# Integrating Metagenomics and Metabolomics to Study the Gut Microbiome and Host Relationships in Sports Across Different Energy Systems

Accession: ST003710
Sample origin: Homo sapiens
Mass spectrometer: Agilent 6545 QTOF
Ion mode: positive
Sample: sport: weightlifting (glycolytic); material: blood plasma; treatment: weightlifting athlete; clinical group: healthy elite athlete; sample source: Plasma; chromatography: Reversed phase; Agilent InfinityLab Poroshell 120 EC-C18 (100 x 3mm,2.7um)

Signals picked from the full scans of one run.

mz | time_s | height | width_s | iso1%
1080.501 | 566 | 2.1e3 | 10 | -
967.622 | 566 | 1.7e3 | 4 | -
966.221 | 566 | 1.6e3 | 5 | 231
1090.453 | 566 | 1.5e3 | 4 | -
1024.708 | 566 | 1.4e3 | 10 | -
1026.769 | 566 | 1.3e3 | 6 | -
1025.776 | 566 | 1.2e3 | 9 | -
1019.116 | 566 | 1.2e3 | 7 | -
1023.179 | 567 | 7.6e3 | 8 | -
1023.475 | 567 | 6.1e3 | 9 | -
1023.121 | 567 | 5.3e3 | 9 | -
1023.533 | 567 | 5.2e3 | 8 | 32
1078.877 | 567 | 3.8e3 | 10 | 35
1015.532 | 567 | 3.6e3 | 11 | -
1023.001 | 567 | 3.4e3 | 4 | -
959.444 | 567 | 3.2e3 | 9 | -
959.334 | 567 | 3.1e3 | 9 | -
966.396 | 567 | 3.0e3 | 5 | -
258.280 | 567 | 2.8e3 | 4 | -
959.559 | 567 | 2.5e3 | 9 | -
1090.373 | 567 | 2.3e3 | 6 | 67
1087.749 | 567 | 2.2e3 | 5 | 127
1023.782 | 567 | 2.2e3 | 8 | -
1086.815 | 567 | 2.2e3 | 9 | 98
1087.807 | 567 | 2.1e3 | 9 | 130
959.624 | 567 | 2.1e3 | 7 | -
966.786 | 567 | 2.1e3 | 9 | -
1080.441 | 567 | 2.1e3 | 8 | 37
702.343 | 567 | 1.9e3 | 9 | 58
1080.813 | 567 | 1.8e3 | 8 | -
1015.410 | 567 | 1.6e3 | 8 | -
1089.627 | 567 | 1.4e3 | 13 | -
1017.346 | 567 | 1.4e3 | 6 | -
473.340 | 567 | 1.4e3 | 7 | -
959.783 | 567 | 1.4e3 | 12 | -
1017.232 | 567 | 1.3e3 | 8 | -
1089.006 | 567 | 1.2e3 | 10 | 104
1079.001 | 568 | 7.0e3 | 7 | 80
1087.509 | 568 | 6.7e3 | 10 | -
1078.934 | 568 | 6.3e3 | 6 | 121
1015.824 | 568 | 6.3e3 | 10 | 14
1079.558 | 568 | 5.2e3 | 7 | 31
1016.003 | 568 | 4.9e3 | 10 | -
1086.879 | 568 | 4.3e3 | 10 | 37
966.506 | 568 | 4.2e3 | 7 | -
1023.590 | 568 | 4.1e3 | 10 | 37
966.450 | 568 | 3.9e3 | 8 | -
1079.622 | 568 | 3.5e3 | 8 | -
1023.654 | 568 | 3.3e3 | 9 | 53
1079.685 | 568 | 3.1e3 | 8 | 63
1082.440 | 568 | 3.0e3 | 7 | -
1071.061 | 568 | 2.9e3 | 5 | -
416.214 | 568 | 2.4e3 | 9 | 33
1016.126 | 568 | 2.4e3 | 6 | -
966.729 | 568 | 2.4e3 | 9 | -
959.390 | 568 | 2.3e3 | 9 | -
1071.685 | 568 | 2.2e3 | 11 | -
1090.561 | 568 | 2.1e3 | 8 | -
1082.810 | 568 | 1.9e3 | 5 | -
966.842 | 568 | 1.9e3 | 11 | 45
1079.760 | 568 | 1.9e3 | 9 | -
1015.476 | 568 | 1.7e3 | 7 | -
1082.493 | 568 | 1.4e3 | 12 | -
1070.934 | 568 | 1.2e3 | 14 | -
1080.611 | 568 | 1.2e3 | 8 | -
1015.766 | 569 | 7.3e3 | 10 | -
1015.883 | 569 | 7.1e3 | 7 | -
1015.709 | 569 | 6.0e3 | 8 | -
1015.644 | 569 | 4.2e3 | 10 | -
1071.183 | 569 | 4.1e3 | 8 | -
1016.114 | 569 | 3.2e3 | 9 | 36
1023.721 | 569 | 2.8e3 | 8 | -
1082.681 | 569 | 2.4e3 | 9 | -
1090.496 | 569 | 2.3e3 | 7 | -
1016.178 | 569 | 2.3e3 | 6 | -
966.288 | 569 | 1.9e3 | 5 | 259
433.331 | 569 | 1.8e3 | 11 | -
1079.817 | 569 | 1.6e3 | 7 | -
1026.589 | 569 | 1.4e3 | 7 | -
1008.172 | 569 | 1.3e3 | 7 | -
288.155 | 569 | 1.2e3 | 13 | -
1015.595 | 570 | 3.4e3 | 10 | 146
1071.307 | 570 | 3.4e3 | 12 | -
1071.120 | 570 | 3.0e3 | 7 | -
959.280 | 570 | 2.3e3 | 4 | -
372.243 | 570 | 2.0e3 | 4 | -
959.497 | 570 | 2.0e3 | 10 | -
959.670 | 570 | 1.9e3 | 9 | -
277.253 | 570 | 1.7e3 | 18 | -
1072.936 | 570 | 1.6e3 | 5 | -
1026.353 | 570 | 1.5e3 | 7 | -
1090.730 | 570 | 1.5e3 | 13 | -
1071.797 | 570 | 1.3e3 | 13 | -
1016.060 | 571 | 3.5e3 | 9 | 30
1071.247 | 571 | 3.1e3 | 10 | -
1071.560 | 571 | 2.1e3 | 13 | -
1071.439 | 571 | 2.0e3 | 13 | -
959.219 | 571 | 1.9e3 | 9 | -
1072.749 | 571 | 1.6e3 | 7 | -
286.144 | 572 | 2.5e3 | 4 | -
1070.994 | 572 | 2.4e3 | 8 | -
1090.638 | 572 | 2.0e3 | 7 | -
235.133 | 572 | 1.5e3 | 16 | -
214.253 | 573 | 3.0e3 | 5 | -
257.117 | 573 | 1.3e3 | 3 | -
1071.047 | 574 | 1.6e3 | 6 | 165
1008.465 | 574 | 1.3e3 | 6 | -
316.286 | 575 | 4.6e3 | 4 | -
118.095 | 575 | 1.3e3 | 6 | -
1015.997 | 576 | 1.8e3 | 12 | -
72.946 | 576 | 1.5e3 | 17 | -
272.259 | 577 | 3.9e3 | 4 | -
1088.629 | 577 | 1.4e3 | 5 | -
105.044 | 577 | 1.2e3 | 7 | -
358.296 | 578 | 5.2e3 | 4 | -
105.034 | 578 | 4.6e3 | 6 | -
77.039 | 578 | 2.5e3 | 12 | -
270.280 | 580 | 1.8e3 | 7 | -
583.255 | 581 | 3.6e3 | 7 | 53
582.247 | 581 | 2.9e3 | 5 | -
1079.302 | 582 | 2.1e3 | 14 | -
97.007 | 582 | 1.2e3 | 11 | -
209.154 | 583 | 1.2e3 | 6 | -
1023.173 | 583 | 1.2e3 | 10 | -
299.307 | 584 | 2.1e3 | 4 | -
268.264 | 584 | 1.8e3 | 3 | -
228.269 | 585 | 3.8e3 | 5 | -
102.091 | 585 | 1.6e3 | 13 | -
118.943 | 585 | 1.4e3 | 14 | -
123.117 | 585 | 1.2e3 | 7 | -
67.998 | 587 | 1.3e3 | 17 | -
394.296 | 588 | 4.1e3 | 4 | -
1071.309 | 588 | 1.4e3 | 7 | -
1087.073 | 589 | 2.1e3 | 6 | -
1023.251 | 589 | 1.2e3 | 6 | -
585.272 | 590 | 3.0e3 | 4 | -
257.115 | 590 | 1.5e3 | 5 | -
76.943 | 591 | 1.3e3 | 12 | -
158.154 | 592 | 1.6e3 | 8 | -
1086.938 | 592 | 1.2e3 | 20 | -
258.279 | 593 | 1.5e3 | 3 | -
57.935 | 594 | 1.4e3 | 8 | -
1079.215 | 594 | 1.2e3 | 8 | -
492.309 | 595 | 1.8e3 | 4 | -
1087.371 | 595 | 1.6e3 | 20 | -
277.253 | 595 | 1.3e3 | 10 | -
393.309 | 596 | 1.9e3 | 5 | -
317.325 | 597 | 8.5e3 | 10 | -
147.066 | 597 | 6.0e3 | 4 | -
129.055 | 597 | 6.0e3 | 4 | -
104.062 | 597 | 6.0e3 | 4 | -
103.055 | 597 | 5.5e3 | 4 | -
105.070 | 597 | 5.1e3 | 5 | -
295.118 | 597 | 5.1e3 | 4 | -
77.039 | 597 | 5.0e3 | 5 | -
133.065 | 597 | 5.0e3 | 5 | -
851.398 | 597 | 4.8e3 | 3 | -
397.202 | 597 | 4.0e3 | 4 | -
117.070 | 597 | 3.6e3 | 4 | -
446.254 | 597 | 3.5e3 | 5 | -
111.044 | 597 | 3.4e3 | 4 | -
263.128 | 597 | 3.0e3 | 3 | -
91.055 | 597 | 2.8e3 | 5 | -
69.034 | 597 | 2.2e3 | 4 | -
184.074 | 597 | 2.2e3 | 5 | -
120.100 | 597 | 1.7e3 | 4 | -
99.044 | 597 | 1.4e3 | 5 | -
147.078 | 597 | 1.2e3 | 6 | -
207.138 | 598 | 1.8e3 | 6 | -
177.128 | 599 | 7.4e3 | 5 | -
149.060 | 599 | 5.0e3 | 7 | -
273.110 | 599 | 3.7e3 | 5 | -
195.065 | 599 | 1.4e3 | 4 | -
149.133 | 599 | 1.2e3 | 8 | -
121.101 | 600 | 1.2e3 | 30 | -
102.947 | 601 | 1.2e3 | 49 | -
167.070 | 602 | 3.4e3 | 3 | -
121.029 | 602 | 3.2e3 | 5 | -
243.138 | 602 | 1.8e3 | 6 | -
106.086 | 603 | 5.8e3 | 5 | -
310.236 | 603 | 4.7e3 | 4 | -
288.271 | 603 | 2.2e3 | 4 | -
95.049 | 603 | 1.7e3 | 5 | -
201.127 | 603 | 1.6e3 | 14 | -
227.201 | 603 | 1.4e3 | 4 | -
112.099 | 604 | 1.6e3 | 11 | -
265.181 | 605 | 1.4e3 | 6 | -
95.086 | 605 | 1.2e3 | 18 | -
282.279 | 605 | 1.1e3 | 4 | -
344.280 | 606 | 5.0e3 | 4 | -
362.246 | 606 | 3.0e3 | 4 | -
72.946 | 606 | 1.8e3 | 78 | -
140.069 | 607 | 1.6e3 | 13 | -
1087.392 | 608 | 1.6e3 | 6 | -
106.992 | 608 | 1.6e3 | 22 | -
1087.307 | 608 | 1.2e3 | 18 | -
158.191 | 609 | 1.5e3 | 5 | -
118.098 | 609 | 1.4e3 | 33 | -
243.006 | 609 | 1.1e3 | 28 | -
370.297 | 610 | 4.4e3 | 5 | -
